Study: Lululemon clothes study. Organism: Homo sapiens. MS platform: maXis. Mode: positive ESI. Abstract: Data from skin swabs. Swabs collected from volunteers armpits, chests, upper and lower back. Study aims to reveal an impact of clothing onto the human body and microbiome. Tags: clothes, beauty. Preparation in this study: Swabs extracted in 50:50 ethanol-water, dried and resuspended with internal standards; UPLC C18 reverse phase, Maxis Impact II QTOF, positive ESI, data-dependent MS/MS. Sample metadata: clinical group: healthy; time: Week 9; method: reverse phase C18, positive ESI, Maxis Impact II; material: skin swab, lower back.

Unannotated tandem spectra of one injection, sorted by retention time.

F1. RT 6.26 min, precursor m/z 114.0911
m/z (Th)	INTENSITY
114.0924	1000
95.0879	244

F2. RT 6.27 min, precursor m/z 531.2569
m/z (Th)	INTENSITY
531.2549	1000
227.1295	192
529.3445	146
372.2483	142
451.3043	127
407.2762	121
513.3546	118
159.1188	111
229.0447	111
343.2455	105

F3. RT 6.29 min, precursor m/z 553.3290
m/z (Th)	INTENSITY
473.3447	1000
553.3315	379
474.3503	147
143.1065	110
550.6292	96
393.2205	94
328.6524	90
247.0465	88
357.2878	83
125.0942	77

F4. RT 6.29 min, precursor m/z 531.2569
m/z (Th)	INTENSITY
531.2559	1000
371.2361	278
343.2455	231
372.2393	205
513.3423	202
387.2376	190
227.1308	172
514.3486	143
451.3699	132
529.3432	129

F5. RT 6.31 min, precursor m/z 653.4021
m/z (Th)	INTENSITY
653.4025	1000
651.3829	251
465.2963	247
184.0744	190
609.3660	190
541.3375	176
403.2870	140
177.0905	133
227.1408	133
162.0663	129

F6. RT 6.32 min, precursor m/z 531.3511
m/z (Th)	INTENSITY
531.3549	1000
451.3640	559
513.3433	368
227.1275	360
387.2336	346
529.3201	294
345.2996	287
84.0906	279
371.2441	279
514.3403	279

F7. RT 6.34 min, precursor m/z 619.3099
m/z (Th)	INTENSITY
619.3141	1000
499.3628	130
500.3608	100
221.0786	57
365.2365	53
539.3599	49
617.4233	49
317.2338	46
617.4622	43
527.3575	40

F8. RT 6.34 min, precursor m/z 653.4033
m/z (Th)	INTENSITY
184.0733	1000
185.0795	408
248.1156	381
289.1874	259
653.3936	259
337.1096	245
637.3698	245
584.2995	231
95.0841	218
185.1309	218

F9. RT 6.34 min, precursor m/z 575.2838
m/z (Th)	INTENSITY
575.2850	1000
541.3438	185
415.2334	182
109.0987	179
573.4069	153
227.1289	147
371.2459	147
496.3772	147
397.2248	144
371.2025	131

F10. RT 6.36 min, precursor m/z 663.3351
m/z (Th)	INTENSITY
663.3392	1000
543.3869	225
287.1486	91
561.3992	79
195.0612	66
237.1657	63
337.1114	63
661.7408	62
305.1665	60
490.3776	60

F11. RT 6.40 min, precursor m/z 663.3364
m/z (Th)	INTENSITY
663.3354	1000
543.3854	240
583.4339	80
544.3829	70
281.1959	58
151.0393	56
184.0697	56
165.1200	55
223.1126	55
661.3847	53

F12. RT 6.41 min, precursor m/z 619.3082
m/z (Th)	INTENSITY
619.3081	1000
499.3524	170
602.3441	139
97.0631	135
333.2386	131
371.1515	131
165.0331	127
177.0960	124
195.1387	124
275.0816	124

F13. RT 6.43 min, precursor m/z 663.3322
m/z (Th)	INTENSITY
663.3369	1000
545.3981	177
287.1042	167
661.4344	167
543.3874	127
563.3956	127
661.4776	127
315.1859	124
660.8841	124
261.0880	120

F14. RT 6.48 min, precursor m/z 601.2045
m/z (Th)	INTENSITY
601.2015	1000
415.2681	141
233.0799	128
479.1664	117
391.2127	109
217.1885	107
518.3764	107
263.0354	93
288.9700	91
203.1734	88

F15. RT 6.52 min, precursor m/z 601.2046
m/z (Th)	INTENSITY
601.2026	1000
415.2500	337
233.0784	272
337.1873	195
599.3358	179
562.8220	163
599.1352	163
410.2951	150
479.1969	150
127.1112	146

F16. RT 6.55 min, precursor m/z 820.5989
m/z (Th)	INTENSITY
820.6027	1000
177.1097	338
133.0863	216
817.5250	206
89.0624	162
227.0897	162
482.2481	157
301.2712	152
437.2219	152
457.1917	152

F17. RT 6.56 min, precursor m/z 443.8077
m/z (Th)	INTENSITY
437.2386	1000
89.0578	744
149.0952	723
121.0798	681
97.0985	659
186.1345	659
351.2009	659
125.0430	638
427.3172	638
280.2386	617

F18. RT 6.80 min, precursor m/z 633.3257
m/z (Th)	INTENSITY
633.3256	1000
513.3743	205
631.4318	137
335.1719	115
121.0688	102
509.3324	95
333.2605	90
223.1543	85
193.1575	83
239.0843	83

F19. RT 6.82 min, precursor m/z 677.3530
m/z (Th)	INTENSITY
677.3530	1000
557.4001	232
558.4041	140
542.2589	90
441.3329	82
265.1032	78
207.1009	76
307.1312	72
437.2715	72
577.4326	72

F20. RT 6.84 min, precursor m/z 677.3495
m/z (Th)	INTENSITY
677.3579	1000
558.4073	155
557.3991	139
675.4135	113
597.3912	90
675.3810	88
675.4456	86
119.0441	81
251.0130	81
411.2044	76

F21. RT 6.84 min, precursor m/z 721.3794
m/z (Th)	INTENSITY
721.3787	1000
678.5522	166
601.4218	121
642.4801	121
602.4363	109
719.4492	106
227.1350	102
239.1296	83
155.1084	80
396.3151	80

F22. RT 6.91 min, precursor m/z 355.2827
m/z (Th)	INTENSITY
355.2811	1000
191.1892	216
337.2628	204
331.3076	185
151.1447	161
179.1453	154
86.0965	148
263.2355	148
314.0169	148
175.1325	130

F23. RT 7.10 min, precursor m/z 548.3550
m/z (Th)	INTENSITY
548.3536	1000
545.4023	204
133.0860	188
117.0946	146
89.0595	141
178.1185	141
177.1133	133
546.4099	133
350.1242	110
515.3537	104

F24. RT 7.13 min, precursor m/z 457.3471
m/z (Th)	INTENSITY
457.3489	1000
89.0614	629
177.1143	444
437.2349	419
197.2288	411
351.2008	411
147.0891	379
155.0929	347
117.0916	339
133.0871	323

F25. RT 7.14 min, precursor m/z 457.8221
m/z (Th)	INTENSITY
177.1129	1000
351.2059	991
133.0863	666
107.0696	658
449.3154	633
437.2347	581
254.1418	572
89.0594	538
377.2178	504
330.7392	487

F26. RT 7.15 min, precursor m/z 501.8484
m/z (Th)	INTENSITY
122.0614	1000
265.1620	667
493.2746	583
144.0755	567
298.1657	550
330.2469	533
493.3341	533
210.1155	517
133.0873	500
501.8503	500

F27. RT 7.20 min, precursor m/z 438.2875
m/z (Th)	INTENSITY
438.2885	1000
117.0919	419
151.0980	365
89.0606	344
122.0677	344
162.9214	344
327.2743	312
141.0625	301
135.1002	290
327.8257	280

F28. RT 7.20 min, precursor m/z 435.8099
m/z (Th)	INTENSITY
329.1816	1000
427.2885	625
144.0776	578
291.1470	562
377.2047	562
89.0577	531
245.1903	531
414.2130	531
177.1178	516
245.0313	484

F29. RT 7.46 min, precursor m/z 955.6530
m/z (Th)	INTENSITY
955.6524	1000
179.1320	107
952.7033	107
309.2149	101
497.3027	101
704.8899	101
529.7645	98
688.4012	98
573.3359	88
547.3722	82

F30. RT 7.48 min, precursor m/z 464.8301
m/z (Th)	INTENSITY
89.0602	1000
177.1103	913
456.3126	730
133.0861	705
351.1949	583
141.1669	548
383.3117	461
457.3217	426
437.2386	409
299.2943	356

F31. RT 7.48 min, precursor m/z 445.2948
m/z (Th)	INTENSITY
445.2932	1000
177.1119	178
434.3052	149
329.1843	145
89.0602	136
254.1406	130
442.7862	110
85.1029	101
283.1734	91
133.0860	83

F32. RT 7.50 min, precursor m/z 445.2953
m/z (Th)	INTENSITY
445.2964	1000
442.7862	166
177.1111	162
329.1655	155
111.1214	145
393.3507	135
429.2428	122
85.0992	118
173.0829	118
175.0902	108

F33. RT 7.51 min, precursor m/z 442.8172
m/z (Th)	INTENSITY
89.0637	1000
437.2386	935
362.4333	826
333.2064	804
434.3057	717
329.6860	696
151.0991	674
329.1846	674
438.2345	674
177.0909	652

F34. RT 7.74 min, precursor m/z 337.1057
m/z (Th)	INTENSITY
337.1051	1000
319.2328	248
114.0903	209
123.1107	203
189.1678	196
223.0888	190
133.0802	177
232.8788	157
335.1718	137
320.2905	111

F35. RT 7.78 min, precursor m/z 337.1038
m/z (Th)	INTENSITY
337.1037	1000
123.1175	204
254.2571	144
335.1577	144
335.1905	120
319.2333	114
291.0525	54
278.0029	36

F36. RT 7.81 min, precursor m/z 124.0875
m/z (Th)	INTENSITY
124.0879	1000
110.3272	166
111.5375	153

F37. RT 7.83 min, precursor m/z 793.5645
m/z (Th)	INTENSITY
793.5614	1000
674.4944	151
673.4753	114
693.5030	111
175.1310	97
159.1361	94
327.1378	88
366.2875	80
499.1384	77
99.0430	68

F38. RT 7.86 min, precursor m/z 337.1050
m/z (Th)	INTENSITY
337.1100	1000
122.0923	246
335.1798	177
321.3077	154
178.0942	146
209.1093	146
334.8153	115

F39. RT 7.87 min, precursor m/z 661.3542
m/z (Th)	INTENSITY
661.3608	1000
175.1392	278
542.4116	267
541.4059	216
215.1392	199
233.1742	193
659.4753	188
243.1155	176
545.3852	165
659.6010	165

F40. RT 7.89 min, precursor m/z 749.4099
m/z (Th)	INTENSITY
749.4084	1000
629.4624	243
630.4495	141
99.0770	137
699.9730	125
433.7737	122
582.3663	118
649.4814	110
221.2286	106
382.3158	106

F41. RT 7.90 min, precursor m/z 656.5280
m/z (Th)	INTENSITY
656.5295	1000
117.0921	206
639.4991	184
427.3017	125
170.1117	118
115.0753	114
390.2642	103
141.1645	99
133.0857	96
177.1088	96

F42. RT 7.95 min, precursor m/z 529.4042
m/z (Th)	INTENSITY
529.4075	1000
162.9167	127
82.9495	120
372.1503	120
151.0714	116
510.3959	108
402.7552	100
487.9503	96
332.1422	80
217.1036	76

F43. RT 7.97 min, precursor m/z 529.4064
m/z (Th)	INTENSITY
529.4085	1000
450.3654	58
334.1521	56
509.3749	56
211.1240	48
317.9890	48
162.9090	41
223.0682	38
236.1177	38
337.1073	36

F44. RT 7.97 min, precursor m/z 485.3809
m/z (Th)	INTENSITY
485.3812	1000
214.1528	260
195.1306	212
117.0878	200
483.3026	151
101.0589	139
173.1537	139
291.2053	133
319.1834	133
482.5411	115

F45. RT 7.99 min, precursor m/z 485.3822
m/z (Th)	INTENSITY
485.3815	1000
163.1154	88
117.9539	85
321.2798	85
483.3740	82
115.1097	79
292.2265	73
188.0527	71
197.9173	71
301.0826	71

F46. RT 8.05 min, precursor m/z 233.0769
m/z (Th)	INTENSITY
233.0778	1000
175.1140	267
173.0802	233
215.1360	216
222.0698	138
218.1521	52

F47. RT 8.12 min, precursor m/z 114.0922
m/z (Th)	INTENSITY
114.0916	1000
113.0758	245
114.1180	209

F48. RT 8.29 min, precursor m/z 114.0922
m/z (Th)	INTENSITY
114.0923	1000
99.9946	262
93.5193	198

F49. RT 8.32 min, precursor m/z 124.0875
m/z (Th)	INTENSITY
124.0883	1000
123.0930	256
123.9608	145
124.0340	99

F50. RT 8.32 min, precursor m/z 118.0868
m/z (Th)	INTENSITY
118.0873	1000
117.5278	313
117.9600	195
118.2500	68

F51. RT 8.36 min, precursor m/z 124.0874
m/z (Th)	INTENSITY
124.0865	1000
123.0425	133
124.0541	128
123.9609	122
124.0385	117
123.0690	92

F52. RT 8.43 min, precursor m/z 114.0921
m/z (Th)	INTENSITY
114.0907	1000
114.1413	271
114.0647	115

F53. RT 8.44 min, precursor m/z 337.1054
m/z (Th)	INTENSITY
337.1061	1000
148.0757	237
87.0435	230
111.0794	178
179.9701	156
277.0973	156
248.1466	141

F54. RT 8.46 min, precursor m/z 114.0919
m/z (Th)	INTENSITY
114.0910	1000
114.1328	288

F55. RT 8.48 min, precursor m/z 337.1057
m/z (Th)	INTENSITY
337.1019	1000
335.2115	383
335.1823	242
97.1042	225
126.1362	200
163.1476	150
207.1349	142
319.2289	133

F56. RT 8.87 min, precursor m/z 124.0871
m/z (Th)	INTENSITY
124.0876	1000
107.0632	34

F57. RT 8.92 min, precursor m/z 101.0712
m/z (Th)	INTENSITY
101.0699	1000
101.0971	212
100.8589	205
100.8969	205

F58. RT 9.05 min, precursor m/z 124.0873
m/z (Th)	INTENSITY
124.0873	1000
105.9537	22

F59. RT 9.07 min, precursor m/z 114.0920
m/z (Th)	INTENSITY
114.0939	1000
97.0419	243
96.0849	135

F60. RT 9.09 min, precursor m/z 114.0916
m/z (Th)	INTENSITY
114.0894	1000
114.0659	157
113.0482	152
